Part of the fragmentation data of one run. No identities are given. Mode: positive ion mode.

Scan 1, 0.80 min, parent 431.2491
strong (>30%): 217.121
medium (5-30%): 70.068 86.095 88.074 129.065 141.107 147.073 148.066 156.035 175.079 183.148 187.151 199.103 201.128 218.120 227.104 235.091 244.128 256.120 301.950 318.149 384.183

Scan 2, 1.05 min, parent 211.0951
strong (>30%): 168.069 183.091 196.064 197.068
medium (5-30%): 84.961 110.073 182.084 184.090 188.982 198.079 204.062

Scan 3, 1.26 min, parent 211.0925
strong (>30%): 168.068 183.091 196.061
medium (5-30%): 77.042 128.964 142.056 145.003 164.966 169.088 171.113 182.085 184.104 188.974 192.062 197.066 198.080 202.064

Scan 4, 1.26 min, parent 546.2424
strong (>30%): 235.092 332.145
medium (5-30%): 70.065 119.085 146.057 148.060 157.086 163.096 171.113 182.080 185.090 187.099 189.158 199.112 229.126 230.116 297.108 314.135 317.191 331.168 333.147 424.178

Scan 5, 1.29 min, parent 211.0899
strong (>30%): 168.067 183.090 196.067 211.088
medium (5-30%): 83.063 84.956 120.046 140.050 153.064 167.068 169.068 171.012 179.048 181.110 184.094 192.070 197.072 203.071 208.061
weak (<5%): 167.964

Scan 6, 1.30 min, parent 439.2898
strong (>30%): 230.113
medium (5-30%): 70.067 84.047 110.076 140.140 151.083 169.059 180.116 183.146 185.158 188.073 212.089 212.163 213.087 229.146 305.115 307.022 326.199 328.216 364.004 381.664 408.081

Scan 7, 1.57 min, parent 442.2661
strong (>30%): 230.115 244.130
medium (5-30%): 86.095 87.102 116.064 130.052 133.054 147.077 169.130 173.123 183.148 185.167 186.084 186.165 208.972 212.110 213.108 227.101 233.070 326.176 371.165 385.659

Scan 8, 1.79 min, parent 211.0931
strong (>30%): 168.067 183.091 196.064
medium (5-30%): 70.066 84.956 85.038 98.056 154.075 167.052 169.073 184.116 197.071 198.089
weak (<5%): 141.063 142.048 180.065 182.098 185.103 195.097

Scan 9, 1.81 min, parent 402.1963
strong (>30%): 159.076 187.072 215.137
medium (5-30%): 70.061 115.092 116.068 133.064 135.027 148.055 173.002 173.093 181.059 183.152 197.126 223.108 234.103 235.099 241.121 257.163 303.082 341.160 356.159

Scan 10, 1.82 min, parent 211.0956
strong (>30%): 168.066 169.070 177.058 182.081 183.090 196.068 197.070
medium (5-30%): 84.962 105.037 114.095 128.118 138.133 145.034 154.075 166.122 179.049 192.062 193.017 195.095 196.001 198.066

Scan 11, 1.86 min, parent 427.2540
strong (>30%): 217.117 314.169
medium (5-30%): 72.078 86.093 130.045 145.037 147.075 168.108 181.093 183.149 195.112 197.129 211.143 215.141 226.119 235.157 238.079 276.113 315.174 316.181 331.087 385.234

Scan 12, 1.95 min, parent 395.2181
strong (>30%): 110.070 155.093 217.122 249.097 266.126
medium (5-30%): 86.093 138.066 157.104 196.057 199.107 205.102 209.095 221.104 235.116 248.111 268.140 306.187 314.172 317.167 328.148 345.162 363.185

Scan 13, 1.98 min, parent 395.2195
strong (>30%): 110.071 155.092 217.119 249.096 266.125
medium (5-30%): 70.063 123.053 181.096 199.112 209.092 221.101 226.130 235.114 244.166 248.114 250.106 252.138 267.129 314.167 328.146 346.167 363.180

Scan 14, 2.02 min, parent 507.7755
strong (>30%): 217.119 266.127 314.173 363.178 474.211
medium (5-30%): 70.065 110.072 155.094 181.096 191.084 208.107 213.121 218.120 235.119 237.117 249.100 328.179 345.169 346.154 364.178 473.223 491.233

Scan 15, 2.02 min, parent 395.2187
strong (>30%): 110.072 155.092 249.104 266.124
medium (5-30%): 70.065 120.084 150.098 166.089 168.100 176.085 207.100 217.121 220.100 221.099 245.118 246.116 267.125 268.187 284.135 328.144 339.202 363.181

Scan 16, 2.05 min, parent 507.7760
strong (>30%): 217.121 266.125 314.171 363.180 474.212
medium (5-30%): 70.064 110.073 155.092 181.097 183.147 191.081 208.107 235.119 237.117 246.121 300.146 328.172 337.194 345.164 346.153 446.216 473.229

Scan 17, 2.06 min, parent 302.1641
strong (>30%): 70.063 136.076 137.072 147.077 169.133 197.130 233.130 244.130
medium (5-30%): 72.078 84.044 91.054 98.060 107.051 115.089 130.052 151.123 181.066 215.117 216.100 227.104 234.142 261.122

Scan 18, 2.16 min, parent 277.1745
strong (>30%): 70.065 86.095 130.052 169.133 183.150 211.145
medium (5-30%): 84.045 98.059 126.058 137.071 142.109 147.077 180.099 181.140 184.152 185.060 194.118 212.149 227.105 244.126 264.210 265.208

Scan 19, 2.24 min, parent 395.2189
strong (>30%): 110.071 155.092 229.156 249.097 266.125 363.180
medium (5-30%): 70.065 86.094 125.049 183.073 183.147 199.122 213.107 217.119 221.105 235.115 238.121 267.126 302.160 322.170 328.125 334.187

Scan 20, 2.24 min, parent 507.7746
strong (>30%): 217.118 314.173 346.155 474.207
medium (5-30%): 155.090 183.149 191.084 208.109 215.134 235.120 237.114 238.129 244.165 266.128 300.142 312.202 327.147 328.186 345.168 363.177 446.214 491.231

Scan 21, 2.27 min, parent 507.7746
strong (>30%): 110.068 181.099 217.124 244.162 266.121 314.171 345.171 474.207
medium (5-30%): 155.095 166.065 180.115 201.105 223.122 227.116 229.148 245.101 255.119 319.682 328.166 328.691 346.162 492.243

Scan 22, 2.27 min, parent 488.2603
strong (>30%): 217.134 244.131 341.183
medium (5-30%): 70.063 120.081 147.077 211.143 215.158 218.140 227.105 233.130 245.128 246.130 324.154 342.185
weak (<5%): 126.056 136.079 195.116 261.127 488.263

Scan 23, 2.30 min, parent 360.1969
strong (>30%): 229.156
medium (5-30%): 104.053 120.081 196.120 230.159
weak (<5%): 70.061 84.077 106.046 119.071 135.094 144.061 153.102 164.067 193.106 203.099 213.117 217.140 245.114 260.157 293.058 294.183 324.171

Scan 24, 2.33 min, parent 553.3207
strong (>30%): 212.101 229.155 230.117 440.247
medium (5-30%): 147.081 167.079 183.151 184.110 195.075 197.130 211.142 213.100 239.139 244.130 245.121 267.133 308.174 309.146 325.188 326.176 343.197 441.249

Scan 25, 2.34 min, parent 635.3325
strong (>30%): 217.122 314.173
medium (5-30%): 116.127 183.080 183.153 199.110 209.093 211.149 213.122 218.125 229.151 244.128 245.130 252.133 263.136 277.102 296.172 315.178 324.223 341.181 342.197 427.267

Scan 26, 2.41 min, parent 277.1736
strong (>30%): 70.065 86.096 125.072 167.081 183.150 184.108 195.078 212.105
medium (5-30%): 71.070 87.054 98.056 114.093 139.087 168.092 210.152 211.144 220.147 221.132 229.150 239.139 263.144 264.134

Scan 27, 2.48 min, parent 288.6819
strong (>30%): 110.071 116.071 178.134 223.155
medium (5-30%): 70.063 81.044 84.077 86.093 93.044 95.063 98.056 111.074 117.069 135.094 138.067 145.050 170.039 230.112 245.143 251.152 253.162 263.136

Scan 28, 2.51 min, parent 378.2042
strong (>30%): 70.066 86.097 157.057 167.083 175.069 184.108 195.077 203.068 212.102 229.153 309.149
medium (5-30%): 139.085 183.140 201.128 213.097 230.162 239.140 263.148 270.146 300.118 308.166 343.188

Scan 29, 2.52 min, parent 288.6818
strong (>30%): 110.071 116.070 178.134 223.157
medium (5-30%): 70.063 71.064 83.060 93.042 95.061 111.070 122.067 139.064 151.123 155.095 179.139 224.158 225.160 233.139 251.152 252.154
weak (<5%): 206.128 236.048

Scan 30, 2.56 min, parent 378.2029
strong (>30%): 70.063 120.080 229.154 230.159
medium (5-30%): 98.063 113.063 121.084 121.947 124.110 150.059 183.149 201.133 203.072 211.149 217.135 220.044 228.077 231.165 265.094 289.013 312.205 319.079

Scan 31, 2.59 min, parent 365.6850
strong (>30%): 167.082 244.166
medium (5-30%): 84.042 84.080 104.053 120.081 129.094 139.090 145.057 147.112 168.083 207.097 211.128 215.101 217.133 218.137 226.158 227.147 245.168 248.127 300.050 360.204

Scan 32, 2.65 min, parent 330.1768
strong (>30%): 141.101 169.100 217.133 270.164
medium (5-30%): 70.063 72.084 84.044 118.088 120.082 128.068 137.072 152.092 183.114 199.114 218.142 227.106 245.126 264.192 298.156 299.160 300.163 316.160

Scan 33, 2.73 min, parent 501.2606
strong (>30%): 155.080 183.154 230.117
medium (5-30%): 70.061 136.075 169.134 207.093 213.092 217.135 233.127 240.174 245.132 246.155 252.138 261.124 284.132 289.077 290.155 322.148 337.221 408.186 415.198

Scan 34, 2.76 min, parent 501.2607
strong (>30%): 230.115 261.128
medium (5-30%): 70.063 120.080 136.076 155.078 183.147 211.147 213.088 217.135 229.105 233.130 245.135 252.135 301.200 329.178 337.226 359.664 362.185 399.197 408.189 484.293

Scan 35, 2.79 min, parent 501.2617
strong (>30%): 155.083 183.146 184.078 213.085 229.099 230.114 233.128 337.219
medium (5-30%): 70.064 136.074 184.151 204.140 217.135 240.173 245.127 252.134 261.126 269.164 302.158 329.182 387.204 484.284

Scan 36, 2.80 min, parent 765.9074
strong (>30%): 229.155
medium (5-30%): 127.084 155.083 183.149 230.149 245.128 252.128 284.133 302.148 337.228 365.218 376.225 530.299 531.304 577.297 594.323
weak (<5%): 224.147 240.159 246.132 274.158 532.304 595.317

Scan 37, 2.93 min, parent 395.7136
strong (>30%): 136.076 155.082 217.132 229.156 233.129 245.133 261.124
medium (5-30%): 70.063 86.097 91.054 92.060 120.083 127.087 148.075 218.137 230.151 238.129 246.137 282.119 302.148 318.150 390.180

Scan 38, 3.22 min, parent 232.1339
strong (>30%): 159.067 175.063 232.136
medium (5-30%): 146.052 172.081 182.020 186.085 188.072 190.079 230.150
weak (<5%): 160.069

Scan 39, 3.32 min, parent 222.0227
strong (>30%): 179.062 197.071 207.058
medium (5-30%): 91.042 120.040 143.030 148.020 149.022 151.036 152.049 160.922 162.901 170.081 176.020 177.024 180.051 190.123 208.061

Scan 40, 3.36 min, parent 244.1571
strong (>30%): 146.057 159.071 161.075 172.078 173.082 184.075 186.093 242.152
medium (5-30%): 116.044 130.066 144.053 147.060 158.057 168.083 175.066 179.063 185.085 195.104 197.100 198.098 201.141 212.098

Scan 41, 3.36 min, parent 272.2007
strong (>30%): 270.187 272.201
medium (5-30%): 130.066 146.056 156.075 159.063 172.082 175.063 179.060 184.075 185.081 186.086 207.055 234.942
weak (<5%): 131.072 145.057 150.020 166.007 199.099

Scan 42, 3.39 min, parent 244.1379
strong (>30%): 158.060 159.068 162.052 172.080 175.064
medium (5-30%): 130.064 146.054 154.068 160.072 173.075 174.052 176.073 179.061 184.079 185.078 188.073 197.083 198.094 199.095 212.111 213.102 216.103

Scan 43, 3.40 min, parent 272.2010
strong (>30%): 159.066 270.187 272.202
medium (5-30%): 158.059 168.088 170.056 172.078 175.064 176.068 179.063 181.076 184.076 185.082 186.093 191.065 197.076 198.098 207.063 225.071 254.015 256.168 269.084

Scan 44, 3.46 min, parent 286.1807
strong (>30%): 159.069 184.074 198.091 270.186 286.181
medium (5-30%): 130.074 144.046 154.067 158.057 172.073 174.060 175.063 176.064 183.071 185.084 186.080 188.074 193.141 200.103 206.162 216.109 240.141

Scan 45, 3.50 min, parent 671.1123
strong (>30%): 347.050 348.048
medium (5-30%): 168.009 246.002 247.011 257.061 269.084 270.119 312.114 315.106 325.061 349.042 349.177 375.130 409.152 571.187
weak (<5%): 230.112 244.126 248.026 291.053 324.130 355.109

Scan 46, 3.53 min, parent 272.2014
strong (>30%): 159.067 184.075 270.185 272.202
medium (5-30%): 160.075 168.084 172.076 173.081 175.059 185.082 186.087
weak (<5%): 139.056 147.060 167.076 169.076 176.068 179.049 188.076 202.083 212.098 222.090 228.163

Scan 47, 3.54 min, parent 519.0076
strong (>30%): 260.167 261.173
medium (5-30%): 162.056 214.108 227.884 247.103 255.112 258.149 274.178 311.057 375.106 402.155 410.455
weak (<5%): 259.152 263.125

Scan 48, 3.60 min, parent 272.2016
strong (>30%): 159.066 184.076 270.186 272.200
medium (5-30%): 160.073 172.076 185.083 186.086 206.052
weak (<5%): 173.081 175.064 176.940 182.106 187.094 198.092 200.067 202.055 202.103 207.048 224.062 228.164 253.060

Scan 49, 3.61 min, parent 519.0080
strong (>30%): 260.164
medium (5-30%): 159.084 162.056 258.152 259.149 261.168 422.774 470.898
weak (<5%): 149.100 155.081 244.156 249.111 260.279 271.136 272.198 275.277 297.163 347.879 348.188 373.194

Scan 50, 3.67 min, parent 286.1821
strong (>30%): 159.070 162.057 172.074 175.062 176.070 184.076 185.078 186.087 270.183 286.182
medium (5-30%): 146.057 158.058 160.073 183.073 188.073 197.085 198.092 212.105 226.121 240.139 268.163 284.200

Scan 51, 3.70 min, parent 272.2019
strong (>30%): 159.071 184.076 270.186 272.202
medium (5-30%): 160.070 172.076 185.083 186.087
weak (<5%): 118.064 132.080 158.060 162.056 168.080 173.083 177.050 178.056 188.077 191.056 198.085 200.121 226.135 228.105

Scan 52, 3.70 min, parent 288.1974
strong (>30%): 270.187 286.181 288.196
medium (5-30%): 156.079 159.068 160.072 162.053 172.077 173.078 175.061 176.071 183.064 184.072 185.082 198.093 268.165 271.192
weak (<5%): 168.075 188.074 202.087 213.108 242.158

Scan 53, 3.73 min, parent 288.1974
strong (>30%): 159.069 270.186 288.196
medium (5-30%): 160.073 162.056 172.077 173.079 175.066 184.076 186.088 198.092 199.097 271.191 286.182
weak (<5%): 130.065 185.082 188.071

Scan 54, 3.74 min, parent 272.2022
strong (>30%): 159.068 184.076 270.185 272.202
medium (5-30%): 160.072 172.075 175.063 185.082 186.086 198.088
weak (<5%): 132.044 146.057 158.061 162.054 168.080 173.085 177.075 188.076 199.099 200.104 212.126 270.098

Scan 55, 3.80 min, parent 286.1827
strong (>30%): 159.069 162.055 175.064 184.073 186.085 198.091 286.182
medium (5-30%): 146.058 158.061 160.070 172.077 176.064 183.068 188.072 199.093 202.086 212.106 214.113 226.134 240.139 268.174 284.201

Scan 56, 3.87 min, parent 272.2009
strong (>30%): 159.069 270.187 272.202
medium (5-30%): 160.072 168.082 172.079 173.083 175.063 184.076 185.083 186.085
weak (<5%): 130.064 143.076 146.061 154.067 158.064 162.058 187.095 188.072 189.070 198.095 200.105

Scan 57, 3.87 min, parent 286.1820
strong (>30%): 159.070 175.065 184.075 198.092 286.181
medium (5-30%): 146.058 147.071 158.060 162.056 172.075 173.079 174.058 183.064 185.084 186.088 188.068 199.092 212.105 240.136 270.185
weak (<5%): 156.084 160.077

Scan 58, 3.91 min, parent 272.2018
strong (>30%): 159.069 270.187 272.202
medium (5-30%): 160.074 172.076 184.077 185.083 186.086
weak (<5%): 130.065 146.062 158.061 162.053 168.079 169.085 173.081 175.062 176.074 187.095 198.094 199.098 200.101 228.144

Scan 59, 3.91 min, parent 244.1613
strong (>30%): 159.069 160.074 172.076 186.055
medium (5-30%): 120.047 130.067 144.038 146.064 168.075 173.080 174.073 175.063 176.076 184.073 185.115 187.065 188.070 201.084 202.087 212.981 236.920 242.153

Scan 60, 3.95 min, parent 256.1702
strong (>30%): 175.064 184.073 186.055
medium (5-30%): 119.050 126.981 132.036 144.052 146.061 158.053 159.071 160.074 162.056 172.076 173.078 174.052 176.084 185.077 198.093 200.066 202.085 226.078 242.148

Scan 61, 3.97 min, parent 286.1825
strong (>30%): 159.069 175.064 184.075 198.091 286.181
medium (5-30%): 132.044 146.061 158.063 160.077 162.055 172.078 173.079 174.055 176.069 183.066 185.083 186.087 187.088 188.072 199.094 212.104 240.137

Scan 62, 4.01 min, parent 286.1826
strong (>30%): 159.069 175.063 198.092 286.182
medium (5-30%): 146.062 158.060 160.070 162.053 172.076 176.069 183.071 184.077 185.082 186.078 188.068 199.099 200.097 270.187
weak (<5%): 130.068 174.055 202.091 210.091

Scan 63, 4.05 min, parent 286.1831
strong (>30%): 159.067 175.062 184.077 198.092 286.182
medium (5-30%): 130.064 146.063 156.075 158.060 160.076 162.055 172.076 174.058 183.068 185.081 186.084 188.075 199.094 201.080 212.105 240.136
weak (<5%): 197.083

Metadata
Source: Pseudomonas aeruginosa
Mass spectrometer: microTOF LC
Genotype: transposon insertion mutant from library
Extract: ethyl acetate/methanol
Strain: PA14
Project: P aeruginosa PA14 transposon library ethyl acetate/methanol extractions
